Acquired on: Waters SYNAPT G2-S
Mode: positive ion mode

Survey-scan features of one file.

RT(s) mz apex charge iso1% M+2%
858 605.418 2.3e2 - - -
858 442.306 5.9e2 - - -
858 932.794 5.3e2 - - -
858 748.582 3.8e2 - - -
858 703.563 3.2e2 - - -
858 884.698 2.4e2 - - -
858 851.557 2.3e2 - - -
858 469.335 6.0e2 - - -
858 881.793 3.6e2 - - -
858 506.196 3.0e2 - - -
858 311.292 3.0e2 - - -
858 871.211 2.8e2 - - -
858 719.566 2.7e2 - - -
858 591.269 2.6e2 - - -
859 949.791 4.7e2 - - -
859 568.487 4.0e2 - - -
859 717.527 3.4e2 - - -
859 905.761 3.3e2 - - -
859 746.560 3.1e2 - - -
859 593.360 2.6e2 - - -
860 663.484 3.8e2 - - -
860 565.394 3.3e2 - - -
860 816.665 2.9e2 - - -
861 920.748 6.1e2 - - -
861 445.125 3.1e2 - - -
861 241.064 2.7e2 - - -
861 385.349 2.5e2 - - -
861 610.199 2.5e2 - - -
861 457.356 6.0e2 - - -
861 706.527 5.8e2 - - -
861 747.572 5.1e2 - - -
861 965.780 4.9e2 - - -
861 565.323 2.9e2 - - -
861 636.487 2.9e2 - - -
861 720.555 2.7e2 - - -
861 702.526 2.4e2 - - -
862 664.479 5.1e2 - - -
862 341.243 5.0e2 - - -
862 89.052 3.5e2 - - -
862 734.568 3.3e2 - - -
862 351.099 3.0e2 - - -
862 703.570 2.3e2 - - -
863 283.077 3.4e2 - - -
863 195.117 3.4e2 - - -
863 886.753 2.7e2 - - -
863 589.495 2.6e2 - - -
863 125.063 2.6e2 - - -
863 473.308 5.9e2 - - -
863 194.111 5.1e2 - - -
863 133.078 3.9e2 - - -
863 703.521 3.3e2 - - -
863 640.606 2.8e2 - - -
863 684.593 2.7e2 - - -
863 703.472 2.5e2 - - -
863 656.560 2.4e2 - - -
864 343.075 5.7e2 - - -
864 311.127 5.5e2 - - -
864 670.566 4.5e2 - - -
864 381.180 3.8e2 - - -
864 457.335 3.8e2 - - -
864 698.611 3.1e2 - - -
864 733.557 5.8e2 - - -
864 734.556 4.4e2 - - -
864 761.585 4.3e2 - - -
864 664.486 3.3e2 - - -
864 326.274 3.2e2 - - -
864 684.221 3.2e2 - - -
864 592.141 3.0e2 - - -
864 427.292 3.0e2 - - -
864 824.345 2.5e2 - - -
864 695.053 2.4e2 - - -
864 569.374 2.4e2 - - -
864 250.173 2.3e2 - - -
865 216.831 5.7e2 - - -
865 663.469 5.4e2 - - -
865 311.123 5.2e2 - - -
865 840.321 6.0e2 1 51 -
865 214.248 5.8e2 - - -
865 736.589 5.1e2 - - -
865 797.185 4.6e2 - - -
865 733.565 4.6e2 - - -
865 242.921 4.4e2 - - -
865 232.805 4.0e2 - - -
865 751.593 3.8e2 - - -
865 675.530 3.7e2 - - -
865 122.917 3.7e2 - - -
865 371.102 3.6e2 - - -
865 219.168 2.9e2 - - -
865 283.261 2.9e2 - - -
865 411.143 2.9e2 - - -
865 649.459 2.7e2 - - -
866 798.192 4.7e2 1 80 -
866 621.392 3.8e2 - - -
866 427.285 3.8e2 - - -
866 636.502 3.5e2 - - -
866 326.214 3.4e2 - - -
866 905.766 3.1e2 - - -
866 158.957 3.0e2 - - -
866 661.518 2.8e2 - - -
868 754.615 5.6e2 - - -
868 748.581 3.4e2 - - -
868 551.513 3.0e2 - - -
868 363.313 2.9e2 - - -
868 717.585 2.7e2 - - -
868 663.480 5.2e2 - - -
868 719.561 4.9e2 - - -
868 158.089 4.4e2 - - -
868 427.311 3.4e2 - - -
868 789.621 3.4e2 - - -
868 591.343 3.1e2 - - -
868 365.207 3.1e2 - - -
868 282.276 3.0e2 - - -
868 371.164 2.3e2 - - -
869 818.387 3.0e2 - - -
869 226.946 2.8e2 - - -
869 661.488 2.5e2 - - -
869 731.544 2.3e2 - - -
869 152.111 5.4e2 - - -
869 200.856 4.9e2 - - -
869 966.780 3.4e2 - - -
869 90.969 3.3e2 - - -
869 707.502 3.1e2 - - -
869 327.200 2.3e2 - - -
870 148.080 4.3e2 - - -
870 577.459 3.8e2 - - -
870 230.135 3.8e2 - - -
870 949.410 2.9e2 - - -
870 905.737 2.7e2 - - -
870 187.092 2.6e2 - - -
870 621.395 5.3e2 - - -
870 146.973 4.0e2 - - -
870 702.526 3.9e2 - - -
870 233.069 3.7e2 - - -
870 745.561 3.5e2 - - -
870 785.305 3.4e2 - - -
870 904.723 2.3e2 - - -
871 107.052 3.7e2 - - -
871 285.091 3.3e2 - - -
871 363.308 3.3e2 - - -
871 757.567 3.1e2 - - -
871 139.090 3.1e2 - - -
871 229.115 3.0e2 - - -
871 677.455 2.8e2 - - -
871 627.236 2.7e2 - - -
871 284.291 3.7e2 - - -
871 229.136 3.6e2 - - -
871 577.447 3.5e2 - - -
871 526.404 2.9e2 - - -
871 281.094 2.3e2 - - -
872 556.453 3.5e2 - - -
872 949.776 3.4e2 - - -
872 206.134 3.2e2 - - -
872 216.119 2.6e2 - - -
872 903.769 5.5e2 - - -
872 796.645 5.3e2 - - -
872 105.946 5.2e2 - - -
872 823.340 5.0e2 - - -
872 325.270 4.3e2 - - -
872 146.991 4.2e2 - - -
872 184.883 3.9e2 - - -
872 236.160 3.6e2 - - -
872 123.085 3.4e2 - - -
872 798.185 3.3e2 - - -
872 312.326 3.2e2 - - -
872 121.068 2.8e2 - - -
873 217.099 4.7e2 - - -
873 577.962 3.0e2 - - -
873 165.070 2.9e2 - - -
873 273.164 2.5e2 - - -
873 919.739 4.9e2 - - -
873 174.084 2.9e2 - - -
873 200.139 2.6e2 - - -
873 800.184 2.4e2 - - -
874 772.639 2.7e2 - - -
874 164.111 2.7e2 - - -
874 125.063 2.5e2 - - -
874 114.095 3.2e2 - - -
875 321.314 4.8e2 - - -
875 191.123 3.5e2 - - -
875 428.341 4.7e2 - - -
875 245.876 4.0e2 - - -
875 280.906 3.7e2 - - -
875 100.502 2.7e2 - - -
876 143.952 6.1e2 - - -
876 282.903 6.0e2 - - -
876 125.964 6.0e2 - - -
876 370.799 5.6e2 - - -
876 215.884 5.6e2 - - -
876 138.973 4.1e2 - - -
876 249.857 4.1e2 - - -
876 91.497 4.0e2 - - -
876 110.001 3.9e2 - - -
876 84.938 3.7e2 - - -
876 99.951 3.6e2 - - -
876 145.948 3.6e2 - - -
876 87.996 3.6e2 - - -
876 145.974 3.5e2 - - -
876 78.991 3.5e2 - - -
876 96.964 3.2e2 - - -
876 133.967 2.9e2 - - -
876 299.292 2.7e2 - - -
876 263.891 2.3e2 - - -
877 248.859 5.4e2 - - -
877 101.956 4.9e2 - - -
877 112.959 4.4e2 - - -
877 160.879 4.3e2 - - -
877 186.894 3.9e2 - - -
877 222.132 3.3e2 - - -
877 140.954 3.2e2 - - -
877 204.888 3.1e2 - - -
877 99.941 3.1e2 - - -
878 318.875 5.8e2 - - -
878 188.912 5.8e2 - - -
878 197.887 5.3e2 - - -
878 140.989 4.4e2 - - -
878 270.952 3.0e2 - - -
878 116.965 2.7e2 - - -
879 293.965 4.9e2 - - -
879 186.996 4.8e2 - - -
879 240.837 4.6e2 - - -
879 231.903 4.0e2 - - -
879 317.047 3.9e2 - - -
879 104.946 3.3e2 - - -
879 88.994 2.6e2 - - -
881 93.966 3.6e2 - - -
881 272.876 3.6e2 - - -
881 138.966 3.6e2 - - -
881 118.057 3.2e2 - - -
881 293.109 3.1e2 - - -
881 197.911 2.7e2 - - -
881 92.959 4.6e2 - - -
881 183.106 3.6e2 - - -
882 109.962 3.9e2 - - -
882 138.961 2.3e2 - - -
883 241.877 2.8e2 - - -
883 213.883 4.7e2 - - -
883 284.292 3.2e2 - - -
883 157.996 2.8e2 - - -
883 413.269 2.9e2 - - -
883 249.876 2.5e2 - - -
883 229.137 3.3e2 - - -
883 453.789 3.1e2 - - -
884 102.946 3.1e2 - - -
884 143.989 2.6e2 - - -
884 118.058 3.4e2 - - -
885 146.974 2.5e2 - - -
885 325.213 2.3e2 - - -
886 200.140 3.0e2 - - -
886 233.069 4.9e2 - - -
886 105.996 2.3e2 - - -
887 368.271 2.7e2 - - -
887 191.137 5.2e2 - - -
887 102.005 4.1e2 - - -
887 213.885 3.1e2 - - -
887 97.984 2.6e2 - - -
888 127.971 5.0e2 - - -
888 111.961 3.4e2 - - -
888 197.125 2.8e2 - - -
888 160.942 2.8e2 - - -
888 220.856 2.6e2 - - -
889 293.107 4.6e2 - - -
890 115.972 2.8e2 - - -
890 236.163 2.8e2 - - -
890 162.938 2.5e2 - - -
890 269.095 3.8e2 - - -
890 133.920 5.3e2 - - -
890 281.098 3.5e2 - - -
890 231.903 3.4e2 - - -
891 142.969 4.4e2 - - -
891 213.884 5.5e2 - - -
891 158.942 2.8e2 - - -
892 284.235 3.6e2 - - -
892 118.078 2.5e2 - - -
892 262.854 3.2e2 - - -
892 219.052 2.9e2 - - -
892 114.963 3.0e2 - - -
892 284.290 3.0e2 - - -
892 192.942 2.7e2 - - -
893 195.907 3.5e2 - - -
893 295.086 3.3e2 - - -
893 192.936 4.4e2 - - -
893 230.882 2.9e2 - - -
893 279.842 2.7e2 - - -
894 135.984 3.5e2 - - -
895 114.958 3.1e2 - - -
895 233.067 2.8e2 - - -
895 126.952 3.4e2 - - -
895 453.791 2.6e2 - - -
895 114.964 3.5e2 - - -
895 209.922 2.6e2 - - -
896 127.971 3.8e2 - - -
896 281.096 3.1e2 - - -
896 179.057 3.8e2 - - -
896 175.926 4.4e2 - - -
896 279.861 3.4e2 - - -
